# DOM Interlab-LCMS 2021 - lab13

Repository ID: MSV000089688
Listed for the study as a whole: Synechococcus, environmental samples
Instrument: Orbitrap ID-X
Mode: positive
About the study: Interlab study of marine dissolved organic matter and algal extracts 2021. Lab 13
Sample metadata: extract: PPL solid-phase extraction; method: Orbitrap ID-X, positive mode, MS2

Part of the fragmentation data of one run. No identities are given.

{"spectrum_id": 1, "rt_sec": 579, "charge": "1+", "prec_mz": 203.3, "mz": [55.1, 55.1, 67.1, 69.1, 83.2, 93.2, 111.2, 121.2, 133.2, 139.2, 143.2, 157.2, 157.3, 173.5, 175.3, 189.3, 203.3, 203.3], "relInt": [5, 47, 6, 23, 100, 7, 42, 3, 5, 20, 10, 21, 6, 8, 7, 52, 20, 12]}

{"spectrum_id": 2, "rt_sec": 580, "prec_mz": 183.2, "mz": [57.0, 60.0, 79.1, 81.2, 95.2, 101.1, 105.2, 109.2, 114.1, 119.1, 123.2, 132.1, 141.2, 142.1, 142.1, 151.2, 183.3, 183.3], "relInt": [10, 8, 8, 28, 15, 10, 8, 70, 59, 30, 100, 11, 22, 9, 12, 9, 11, 10]}

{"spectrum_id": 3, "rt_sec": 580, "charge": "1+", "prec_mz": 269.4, "mz": [93.2, 95.2, 107.2, 109.2, 109.2, 121.2, 135.2, 149.2, 165.3, 177.3, 191.3, 195.3, 209.3, 209.4, 251.4, 269.4], "relInt": [10, 13, 16, 10, 10, 13, 10, 11, 21, 10, 20, 16, 10, 100, 37, 12]}

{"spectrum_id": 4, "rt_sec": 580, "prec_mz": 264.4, "mz": [121.2, 145.2, 146.9, 176.3, 177.3, 187.3, 189.3, 204.3, 204.3, 205.3, 219.4, 223.4, 225.3, 232.3, 232.4, 264.4, 264.4, 264.5], "relInt": [6, 7, 5, 7, 7, 13, 12, 21, 6, 7, 6, 6, 11, 100, 5, 7, 9, 7]}

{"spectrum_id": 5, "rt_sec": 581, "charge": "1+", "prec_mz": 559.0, "mz": [115.2, 117.2, 118.2, 173.5, 173.5, 175.3, 176.3, 233.4, 291.5, 431.6, 477.6, 491.7, 509.7, 509.7, 541.9, 542.9, 558.8, 559.0], "relInt": [9, 100, 5, 5, 7, 59, 7, 29, 10, 5, 5, 5, 6, 9, 35, 19, 5, 19]}

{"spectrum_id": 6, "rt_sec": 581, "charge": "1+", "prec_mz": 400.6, "mz": [109.2, 169.3, 245.4, 263.4, 273.4, 277.4, 291.4, 305.4, 319.4, 323.5, 333.5, 333.5, 351.5, 351.5, 365.5, 383.5, 400.7], "relInt": [55, 54, 53, 41, 44, 54, 46, 64, 37, 49, 36, 41, 100, 39, 45, 51, 21]}

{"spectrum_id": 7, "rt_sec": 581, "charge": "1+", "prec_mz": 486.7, "mz": [109.2, 121.2, 123.2, 135.2, 165.3, 179.3, 329.5, 389.5, 393.5, 393.6, 407.6, 421.6, 439.6, 439.6, 440.6, 453.7, 457.6, 471.7], "relInt": [40, 35, 35, 36, 37, 38, 41, 48, 39, 35, 39, 100, 59, 58, 35, 51, 37, 44]}

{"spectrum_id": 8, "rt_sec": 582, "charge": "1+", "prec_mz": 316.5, "mz": [81.2, 109.2, 137.2, 139.2, 139.2, 149.3, 161.3, 173.5, 185.3, 203.3, 213.3, 221.4, 231.4, 249.4, 267.4, 285.5, 299.5], "relInt": [13, 9, 27, 9, 11, 12, 11, 11, 16, 32, 9, 50, 47, 64, 100, 23, 21]}

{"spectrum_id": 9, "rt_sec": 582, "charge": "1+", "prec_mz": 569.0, "mz": [95.2, 170.3, 173.5, 173.5, 308.5, 326.6, 501.7, 515.8, 519.7, 519.7, 520.7, 532.9, 533.8, 533.9, 551.0, 551.8, 552.0, 569.0], "relInt": [3, 7, 3, 7, 3, 7, 3, 4, 3, 4, 3, 5, 4, 5, 23, 4, 11, 100]}

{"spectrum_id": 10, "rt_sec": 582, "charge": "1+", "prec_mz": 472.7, "mz": [167.2, 173.5, 177.3, 287.4, 315.4, 347.5, 361.5, 365.5, 375.5, 379.6, 393.5, 407.6, 425.6, 425.6, 426.6, 439.6, 457.7], "relInt": [38, 94, 44, 40, 45, 53, 40, 38, 44, 47, 69, 88, 40, 100, 42, 61, 50]}

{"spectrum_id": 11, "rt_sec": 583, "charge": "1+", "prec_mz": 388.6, "mz": [95.1, 219.3, 247.4, 261.4, 261.4, 279.4, 289.4, 290.4, 293.4, 307.4, 307.5, 311.5, 321.5, 321.5, 339.5, 388.6], "relInt": [8, 9, 25, 9, 11, 12, 100, 17, 8, 8, 8, 11, 9, 34, 16, 8]}

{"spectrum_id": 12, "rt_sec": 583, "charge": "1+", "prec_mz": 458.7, "mz": [173.5, 303.4, 331.5, 349.5, 349.5, 359.5, 363.5, 363.5, 367.5, 377.5, 381.6, 391.6, 409.6, 409.6, 417.6, 423.6, 423.7, 441.7], "relInt": [33, 34, 43, 43, 36, 45, 38, 43, 34, 41, 36, 68, 83, 100, 32, 55, 30, 35]}

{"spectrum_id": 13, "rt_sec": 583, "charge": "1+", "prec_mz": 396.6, "mz": [245.4, 259.4, 287.4, 287.4, 301.4, 301.5, 305.4, 319.5, 329.5, 329.5, 333.5, 347.5, 361.5, 361.6, 379.6, 379.6, 396.7], "relInt": [35, 32, 34, 48, 42, 30, 35, 48, 34, 58, 28, 67, 40, 100, 77, 31, 13]}

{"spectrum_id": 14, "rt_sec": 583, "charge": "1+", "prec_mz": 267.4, "mz": [55.1, 81.2, 100.2, 101.2, 115.2, 133.2, 149.3, 161.3, 179.2, 189.3, 203.3, 221.4, 225.4, 226.4, 231.4, 235.4, 249.4, 267.4], "relInt": [3, 8, 15, 9, 6, 7, 9, 9, 14, 8, 12, 12, 18, 100, 18, 14, 30, 21]}

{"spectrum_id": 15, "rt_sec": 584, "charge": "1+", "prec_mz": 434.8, "mz": [75.1, 85.1, 126.1, 270.5, 288.6, 289.6, 357.5, 416.7, 417.6, 434.6, 434.8], "relInt": [12, 2, 4, 6, 100, 14, 2, 3, 2, 2, 65]}

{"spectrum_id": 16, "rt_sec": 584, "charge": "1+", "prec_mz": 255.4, "mz": [55.1, 81.2, 83.1, 93.2, 95.2, 97.2, 107.2, 111.2, 133.0, 135.2, 149.3, 167.3, 177.3, 195.3, 223.4, 237.4, 241.4, 255.4], "relInt": [9, 16, 26, 22, 21, 17, 26, 36, 5, 16, 23, 100, 15, 20, 23, 34, 24, 26]}

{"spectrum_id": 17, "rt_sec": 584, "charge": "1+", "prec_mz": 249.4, "mz": [59.1, 85.0, 103.1, 105.2, 119.2, 126.1, 133.2, 144.1, 147.3, 149.3, 189.3, 189.3, 203.3, 217.3, 221.4, 231.4, 249.4, 249.5], "relInt": [49, 100, 20, 14, 17, 32, 19, 35, 17, 16, 35, 23, 18, 14, 16, 27, 65, 27]}

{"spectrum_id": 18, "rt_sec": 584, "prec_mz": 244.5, "mz": [57.1, 62.1, 71.2, 85.2, 120.2, 147.3, 148.3, 165.3, 166.3, 176.3, 193.3, 194.3, 212.3, 226.4, 230.4, 244.5], "relInt": [23, 22, 12, 6, 3, 5, 22, 3, 13, 7, 3, 32, 4, 6, 7, 100]}

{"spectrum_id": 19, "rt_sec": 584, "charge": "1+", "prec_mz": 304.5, "mz": [81.2, 95.2, 107.2, 149.3, 167.3, 173.3, 175.3, 191.3, 201.3, 209.4, 219.4, 223.4, 237.4, 255.4, 269.4, 304.6], "relInt": [16, 21, 14, 14, 32, 70, 12, 52, 14, 29, 17, 59, 68, 100, 35, 42]}

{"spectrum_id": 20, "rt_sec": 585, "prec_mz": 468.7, "mz": [185.2, 247.2, 341.5, 359.5, 373.5, 373.6, 383.6, 391.6, 401.6, 401.6, 405.6, 415.6, 419.6, 419.6, 433.6, 433.7, 451.6, 451.7], "relInt": [24, 100, 25, 32, 42, 32, 23, 29, 44, 40, 25, 25, 81, 42, 49, 63, 68, 38]}

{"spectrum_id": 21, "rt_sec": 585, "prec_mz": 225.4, "mz": [55.1, 57.1, 61.1, 83.2, 100.2, 105.2, 119.2, 143.3, 147.3, 161.3, 165.3, 175.3, 193.3, 197.3, 225.4, 225.4], "relInt": [7, 6, 13, 11, 34, 6, 5, 12, 20, 4, 5, 5, 14, 10, 18, 100]}

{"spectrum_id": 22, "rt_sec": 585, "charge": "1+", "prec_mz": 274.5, "mz": [57.1, 81.2, 95.2, 105.2, 107.2, 121.2, 125.2, 161.3, 179.3, 189.3, 197.3, 207.3, 225.4, 226.4, 274.5], "relInt": [8, 2, 4, 2, 5, 5, 7, 10, 5, 2, 49, 3, 100, 3, 13]}

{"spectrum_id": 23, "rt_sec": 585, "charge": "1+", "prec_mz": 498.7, "mz": [371.5, 403.6, 403.6, 413.6, 417.6, 421.6, 431.6, 431.6, 435.6, 445.7, 449.6, 449.7, 450.6, 457.6, 463.7, 463.7, 481.7, 481.7], "relInt": [41, 48, 36, 30, 49, 44, 61, 54, 33, 35, 100, 53, 32, 30, 68, 78, 74, 54]}

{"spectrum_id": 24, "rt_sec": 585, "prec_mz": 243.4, "mz": [81.2, 91.1, 97.2, 105.2, 119.2, 121.2, 123.2, 133.2, 147.3, 149.2, 165.3, 175.3, 193.3, 211.3, 225.4, 229.4], "relInt": [8, 6, 5, 12, 12, 5, 7, 6, 74, 7, 40, 22, 100, 13, 18, 20]}

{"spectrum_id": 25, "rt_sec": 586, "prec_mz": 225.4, "mz": [55.1, 55.1, 57.1, 61.1, 83.2, 100.2, 105.2, 118.1, 119.2, 121.2, 143.3, 147.3, 165.3, 175.3, 193.3, 197.3, 225.4, 225.4], "relInt": [1, 6, 8, 12, 12, 34, 7, 1, 6, 5, 12, 21, 7, 5, 16, 12, 22, 100]}

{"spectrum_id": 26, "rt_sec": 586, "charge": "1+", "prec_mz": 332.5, "mz": [95.1, 111.2, 135.2, 149.2, 167.2, 191.3, 205.3, 209.3, 215.3, 223.4, 233.3, 251.4, 265.4, 266.4, 283.4, 297.5, 332.6], "relInt": [5, 5, 5, 6, 10, 25, 14, 8, 5, 32, 29, 27, 100, 12, 8, 10, 16]}

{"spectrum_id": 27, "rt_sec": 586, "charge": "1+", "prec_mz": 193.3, "mz": [67.1, 79.1, 81.2, 91.1, 93.2, 105.2, 107.2, 119.2, 123.2, 131.2, 133.2, 147.3, 149.2, 165.3, 175.3, 193.3], "relInt": [6, 5, 8, 19, 6, 30, 4, 28, 4, 11, 6, 100, 13, 12, 20, 45]}

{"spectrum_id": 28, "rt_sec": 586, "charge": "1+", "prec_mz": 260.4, "mz": [81.2, 105.2, 119.2, 123.2, 133.2, 147.3, 149.2, 157.3, 165.3, 175.3, 193.3, 197.3, 211.3, 225.4, 229.4, 243.4], "relInt": [3, 6, 6, 5, 4, 49, 3, 3, 36, 19, 100, 6, 20, 30, 38, 24]}

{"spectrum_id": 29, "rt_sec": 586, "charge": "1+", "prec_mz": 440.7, "mz": [285.4, 313.5, 331.5, 345.5, 349.5, 355.5, 359.5, 363.5, 373.5, 377.6, 391.5, 391.6, 405.6, 409.6, 423.6, 423.6, 423.7, 440.7], "relInt": [39, 42, 45, 68, 25, 25, 33, 43, 59, 37, 37, 100, 92, 27, 40, 84, 13, 16]}

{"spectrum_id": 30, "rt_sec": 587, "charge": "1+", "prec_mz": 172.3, "mz": [57.1, 58.1, 60.1, 61.1, 71.1, 74.2, 75.2, 109.2, 116.2, 117.2, 130.3, 131.2, 131.3, 145.2], "relInt": [50, 23, 94, 25, 2, 12, 10, 2, 60, 95, 24, 3, 100, 3]}
